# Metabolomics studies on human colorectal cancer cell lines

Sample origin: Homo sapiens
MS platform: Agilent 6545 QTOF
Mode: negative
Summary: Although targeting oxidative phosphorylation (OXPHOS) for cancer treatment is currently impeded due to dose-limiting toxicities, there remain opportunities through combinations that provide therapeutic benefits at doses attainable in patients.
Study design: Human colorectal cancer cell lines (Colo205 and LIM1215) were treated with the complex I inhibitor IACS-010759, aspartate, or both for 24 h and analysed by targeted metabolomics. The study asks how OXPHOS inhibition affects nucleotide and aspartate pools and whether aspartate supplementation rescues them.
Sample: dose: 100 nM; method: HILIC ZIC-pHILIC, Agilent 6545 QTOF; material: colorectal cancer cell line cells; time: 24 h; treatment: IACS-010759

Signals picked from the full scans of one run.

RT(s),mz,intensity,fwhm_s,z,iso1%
531,391.093,2.5e3,68,-,-
532,250.977,2.8e3,32,-,-
533,258.940,3.8e3,147,-,-
533,444.997,3.2e3,8,-,-
534,344.042,5.4e3,24,-,-
534,339.221,3.0e3,55,-,-
534,325.106,2.3e3,22,-,-
535,352.098,1.0e4,48,-,-
538,599.155,3.3e3,172,-,-
539,253.018,3.2e3,128,-,-
539,494.993,3.2e3,9,-,-
539,255.252,2.7e3,98,-,-
539,331.001,2.8e3,46,-,-
539,297.173,2.6e3,66,-,-
539,98.956,2.1e3,26,-,-
541,172.974,3.2e3,60,-,-
541,189.034,3.0e3,26,-,-
543,471.966,3.3e3,10,-,-
543,436.110,3.4e3,7,-,-
543,250.981,2.4e3,7,-,-
544,560.901,7.7e3,4,-,-
547,252.034,9.1e3,217,-,-
548,297.152,5.3e3,163,-,-
548,444.996,3.4e3,5,-,-
549,293.197,2.5e3,51,-,-
550,392.091,2.1e3,5,-,-
552,195.033,3.9e3,19,-,-
552,185.013,3.4e3,28,-,-
552,133.992,2.3e3,66,-,-
554,247.459,3.6e3,11,-,-
554,96.978,2.5e3,70,-,-
554,498.978,2.4e3,26,-,-
554,110.976,4.5e3,21,-,-
554,111.000,3.4e3,34,-,-
554,373.089,2.8e3,4,-,-
555,344.061,2.9e3,18,-,-
555,139.999,2.3e3,118,-,-
556,544.295,2.8e3,33,-,-
556,434.123,2.4e3,4,-,-
556,634.074,2.2e3,159,-,-
556,560.899,7.7e3,12,-,-
556,471.966,3.3e3,15,-,-
556,138.019,2.3e3,29,-,-
557,436.110,4.3e3,21,-,-
557,571.186,4.1e3,30,-,-
558,444.996,3.0e3,5,-,-
558,353.101,2.5e3,22,-,-
558,281.118,8.6e3,32,-,-
558,323.079,3.7e3,38,-,-
558,297.173,2.8e3,34,-,-
558,399.057,2.1e3,31,-,-
558,159.030,2.1e3,9,-,-
559,146.082,9.8e3,33,-,-
559,392.067,5.9e3,33,-,-
559,138.001,2.4e3,5,-,-
560,342.046,2.4e3,24,-,-
560,88.041,8.3e3,49,-,-
561,88.052,4.5e3,34,-,-
561,400.078,3.5e3,21,-,-
561,247.458,3.4e3,7,-,-
562,437.237,8.8e3,10,-,-
562,400.055,6.0e3,30,-,-
562,146.096,5.1e3,28,-,-
562,394.998,4.4e3,49,-,-
562,104.011,3.4e3,85,-,-
562,321.102,3.2e3,32,-,-
562,530.278,2.8e3,34,-,-
562,262.067,2.3e3,38,-,-
562,166.070,2.3e3,43,-,-
562,392.091,3.9e3,30,-,-
562,244.099,3.5e3,23,-,-
562,445.201,3.4e3,20,-,-
562,189.035,2.9e3,28,-,-
563,281.002,4.3e3,39,-,-
563,244.119,2.3e3,20,-,-
563,252.997,2.2e3,10,-,-
564,240.085,5.1e3,29,-,-
564,344.041,4.3e3,95,-,-
564,342.025,3.8e3,168,-,-
564,144.030,2.5e3,29,-,-
564,438.965,2.3e3,111,-,-
565,103.999,6.9e3,198,-,-
565,321.080,5.5e3,31,-,-
566,240.104,2.7e3,32,-,-
566,418.098,4.8e3,16,-,-
566,344.048,3.8e3,16,-,-
566,211.097,2.9e3,29,-,-
566,226.089,2.2e3,20,-,-
566,250.980,2.2e3,7,-,-
568,352.098,1.0e4,14,-,-
569,84.021,2.8e3,55,-,-
569,456.235,2.5e3,30,-,-
569,440.871,2.1e3,92,-,-
571,603.987,3.2e3,7,-,-
572,498.978,2.2e3,32,-,-
573,353.100,2.5e3,18,-,-
574,339.220,2.5e3,39,-,-
575,434.123,2.9e3,14,-,-
575,373.104,2.3e3,70,-,-
575,471.966,2.8e3,7,-,-
576,253.018,2.9e3,23,-,-
576,344.062,2.6e3,47,-,-
577,352.098,9.3e3,10,-,-
578,138.019,2.2e3,24,-,-
579,191.017,2.4e3,173,-,-
579,1007.001,2.2e3,262,-,-
579,189.033,2.9e3,39,-,-
580,807.990,3.3e3,922,-,-
580,166.069,2.6e3,5,-,-
581,302.064,2.6e3,21,-,-
582,245.918,3.1e3,160,-,-
583,164.034,3.4e3,55,-,-
583,436.110,3.6e3,10,-,-
584,84.963,6.3e3,23,-,-
585,258.940,3.1e3,11,-,-
585,799.134,2.1e3,117,-,-
586,544.992,2.8e3,6,-,-
587,352.098,9.6e3,7,-,-
587,298.913,2.9e3,268,-,-
587,434.122,2.4e3,9,-,-
589,560.899,7.6e3,4,-,-
590,293.196,2.4e3,33,-,-
590,380.903,2.3e3,85,-,-
591,418.099,4.0e3,4,-,-
592,195.005,2.3e3,116,-,-
592,130.064,7.0e3,28,-,-
594,394.998,4.6e3,38,-,-
594,164.035,3.0e3,78,-,-
594,180.051,2.6e3,12,-,-
594,379.931,2.3e3,122,-,-
594,157.050,2.1e3,95,-,-
595,215.128,3.2e3,27,-,-
595,295.002,2.9e3,125,-,-
595,358.879,2.2e3,143,-,-
597,336.897,3.4e3,95,-,-
597,247.453,3.3e3,14,-,-
598,544.992,3.4e3,9,-,-
598,168.029,3.2e3,6,-,-
598,603.986,2.6e3,5,-,-
599,1005.009,2.3e3,150,-,-
600,167.021,7.5e3,24,-,-
600,168.015,5.7e3,8,-,-
600,391.093,2.6e3,114,-,-
601,168.018,5.9e3,24,-,-
601,331.001,2.8e3,22,-,-
602,444.996,3.7e3,19,-,-
602,280.903,2.6e3,120,-,-
603,79.958,6.4e3,28,-,-
603,253.018,3.1e3,31,-,-
604,337.926,9.6e3,256,-,-
604,418.077,7.4e3,425,-,-
604,471.968,2.5e3,9,-,-
605,416.111,4.4e3,7,-,-
606,560.899,7.5e3,11,-,-
606,163.060,2.2e3,27,-,-
606,190.088,8.6e3,28,-,-
606,339.982,2.5e3,28,-,-
606,342.047,2.2e3,9,-,-
607,250.976,2.3e3,7,-,-
608,79.969,3.0e3,31,-,-
608,181.066,8.0e3,26,-,-
610,247.455,3.2e3,3,-,-
611,471.967,2.7e3,47,-,-
611,98.956,2.1e3,95,-,-
612,169.098,3.2e3,58,-,-
612,227.092,4.8e3,26,-,-
612,189.035,3.1e3,16,-,-
612,227.110,2.4e3,19,-,-
613,251.058,4.0e3,27,-,-
615,311.188,4.4e3,69,-,-
615,488.962,2.4e3,148,-,-
615,95.992,2.4e3,53,-,-
617,196.045,6.6e3,24,-,-
617,250.976,2.4e3,47,-,-
619,325.205,4.4e3,89,-,-
619,603.988,2.4e3,5,-,-
620,416.111,4.1e3,5,-,-
620,347.103,2.3e3,32,-,-
620,293.197,2.3e3,42,-,-
621,560.900,7.4e3,11,-,-
621,112.028,2.4e3,69,-,-
621,326.051,2.2e3,57,-,-
621,130.066,2.1e3,7,-,-
621,189.034,2.9e3,11,-,-
622,180.034,5.4e3,59,-,-
622,247.453,3.1e3,3,-,-
622,147.065,2.2e3,27,-,-
623,331.001,2.9e3,27,-,-
623,357.931,2.1e3,66,-,-
623,175.061,2.1e3,23,-,-
623,171.013,2.8e3,98,-,-
624,352.098,9.2e3,16,-,-
625,603.989,2.7e3,6,-,-
626,411.089,2.3e3,72,-,-
626,208.025,2.1e3,64,-,-
629,234.956,2.1e3,92,-,-
631,281.003,4.5e3,183,-,-
631,416.112,4.0e3,14,-,-
632,436.110,3.6e3,5,-,-
632,297.173,2.1e3,20,-,-
